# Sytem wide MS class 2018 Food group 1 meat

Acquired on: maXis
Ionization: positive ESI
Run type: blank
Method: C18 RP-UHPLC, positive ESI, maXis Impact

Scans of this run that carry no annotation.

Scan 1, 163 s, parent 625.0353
[475.9928,0.031]
[477.9890,0.056]
[540.0062,0.124]
[558.0169,0.045]
[622.0291,1.000]
[623.0319,0.202]

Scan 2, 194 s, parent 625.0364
[477.9903,0.050]
[540.0059,0.125]
[558.0167,0.039]
[622.0291,1.000]
[623.0319,0.188]

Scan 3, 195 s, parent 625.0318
[477.9883,0.044]
[540.0060,0.119]
[558.0165,0.044]
[622.0292,1.000]
[623.0314,0.200]

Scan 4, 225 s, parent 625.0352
[477.9889,0.044]
[540.0059,0.109]
[558.0154,0.041]
[622.0286,1.000]
[623.0317,0.193]

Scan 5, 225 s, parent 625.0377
[477.9899,0.051]
[540.0061,0.125]
[558.0176,0.047]
[622.0287,1.000]
[623.0315,0.192]

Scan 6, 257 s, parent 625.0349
[477.9895,0.047]
[540.0058,0.117]
[558.0170,0.047]
[622.0288,1.000]
[623.0317,0.185]

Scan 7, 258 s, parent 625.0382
[477.9897,0.041]
[540.0059,0.110]
[558.0168,0.039]
[622.0288,1.000]
[623.0319,0.196]

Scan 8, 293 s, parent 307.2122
[121.0137,0.247]
[137.0086,0.432]
[138.0057,0.054]
[139.0246,0.056]
[153.0035,0.472]
[155.0189,0.455]
[157.0000,0.060]
[157.0156,0.065]
[158.0524,0.050]
[171.0133,1.000]
[172.0130,0.067]
[173.0108,0.109]
[223.1193,0.100]
[239.1141,0.092]

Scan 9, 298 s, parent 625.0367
[477.9892,0.050]
[540.0056,0.114]
[558.0175,0.042]
[622.0291,1.000]
[623.0317,0.197]

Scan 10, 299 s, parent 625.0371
[393.9713,0.031]
[475.9932,0.033]
[477.9887,0.058]
[540.0055,0.121]
[558.0167,0.048]
[622.0284,1.000]
[623.0316,0.185]

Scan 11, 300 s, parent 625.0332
[477.9897,0.049]
[540.0063,0.120]
[558.0165,0.043]
[622.0291,1.000]
[623.0319,0.192]

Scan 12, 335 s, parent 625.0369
[477.9892,0.049]
[540.0059,0.120]
[558.0162,0.043]
[622.0291,1.000]
[623.0316,0.192]

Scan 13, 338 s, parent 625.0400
[475.9933,0.030]
[477.9894,0.047]
[540.0054,0.112]
[558.0156,0.044]
[622.0287,1.000]
[623.0316,0.199]

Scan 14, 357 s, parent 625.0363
[477.9899,0.045]
[540.0059,0.109]
[558.0159,0.038]
[622.0291,1.000]
[623.0323,0.200]

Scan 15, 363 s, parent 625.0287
[477.9890,0.046]
[540.0059,0.116]
[558.0162,0.041]
[622.0287,1.000]
[623.0320,0.188]

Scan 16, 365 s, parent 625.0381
[477.9888,0.045]
[540.0057,0.114]
[558.0164,0.044]
[622.0288,1.000]
[623.0317,0.185]

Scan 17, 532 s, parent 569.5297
[226.9522,0.048]
[283.2807,0.068]
[317.2493,0.050]
[551.5220,0.052]
[569.5327,1.000]

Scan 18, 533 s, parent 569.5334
[117.0754,0.042]
[226.9505,0.095]
[311.3185,0.106]
[317.2534,0.118]
[569.5330,1.000]

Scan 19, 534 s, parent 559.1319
[301.0591,0.032]
[301.2104,0.120]
[357.0675,0.032]
[559.1316,1.000]

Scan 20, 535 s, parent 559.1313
[223.0643,0.014]
[224.0650,0.012]
[225.0468,0.012]
[226.0424,0.006]
[227.0371,0.006]
[281.0496,0.006]
[285.0109,0.009]
[287.0108,0.018]
[299.0619,0.020]
[300.0613,0.012]
[301.0617,0.017]
[357.0674,0.028]
[358.0670,0.006]
[559.1312,1.000]

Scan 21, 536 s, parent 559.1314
[167.0557,0.007]
[223.0699,0.012]
[224.0610,0.008]
[225.0636,0.020]
[227.0421,0.010]
[283.0543,0.009]
[287.0114,0.015]
[299.0615,0.020]
[300.0613,0.009]
[301.0592,0.021]
[302.0601,0.007]
[355.0743,0.013]
[357.0678,0.027]
[559.1305,1.000]

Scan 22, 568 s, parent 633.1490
[226.9511,0.019]
[355.0707,0.021]
[357.0674,0.021]
[633.1491,1.000]

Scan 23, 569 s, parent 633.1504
[223.0632,0.012]
[225.0550,0.008]
[227.0437,0.006]
[285.0070,0.008]
[287.0101,0.011]
[299.0627,0.010]
[300.0606,0.006]
[301.0588,0.011]
[355.0697,0.013]
[356.0726,0.011]
[357.0701,0.022]
[361.0278,0.010]
[373.1003,0.007]
[633.1501,1.000]

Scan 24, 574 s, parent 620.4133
[287.9486,0.049]
[289.9423,0.059]
[291.9399,0.054]
[331.9547,0.108]
[351.9576,0.080]
[393.9691,0.202]
[413.9745,0.132]
[415.9731,0.141]
[455.9864,0.171]
[475.9930,0.243]
[477.9891,0.396]
[540.0062,1.000]
[541.0118,0.104]
[558.0173,0.345]

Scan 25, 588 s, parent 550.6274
[242.8470,0.053]
[298.3455,0.078]
[550.6308,1.000]

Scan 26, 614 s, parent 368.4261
[184.8886,0.109]
[368.4265,1.000]

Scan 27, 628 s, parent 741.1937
[149.0446,0.313]
[167.0548,0.226]
[225.0457,0.176]
[239.0954,0.270]
[281.0499,0.134]
[285.0166,0.129]
[299.0610,1.000]
[300.0635,0.268]
[301.0565,0.118]
[344.9789,0.124]
[355.0694,0.167]
[359.0312,0.438]
[361.0268,0.120]
[415.0364,0.164]

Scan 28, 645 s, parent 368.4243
[184.8911,0.109]
[368.4254,1.000]

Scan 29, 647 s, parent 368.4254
[184.8913,0.102]
[368.4251,1.000]

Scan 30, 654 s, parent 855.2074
[167.0541,0.009]
[223.0648,0.007]
[285.0100,0.011]
[299.0614,0.014]
[300.0601,0.009]
[355.0706,0.024]
[356.0719,0.015]
[357.0689,0.021]
[358.0653,0.007]
[359.0279,0.019]
[360.0301,0.011]
[371.0996,0.010]
[372.1041,0.011]
[855.2064,1.000]
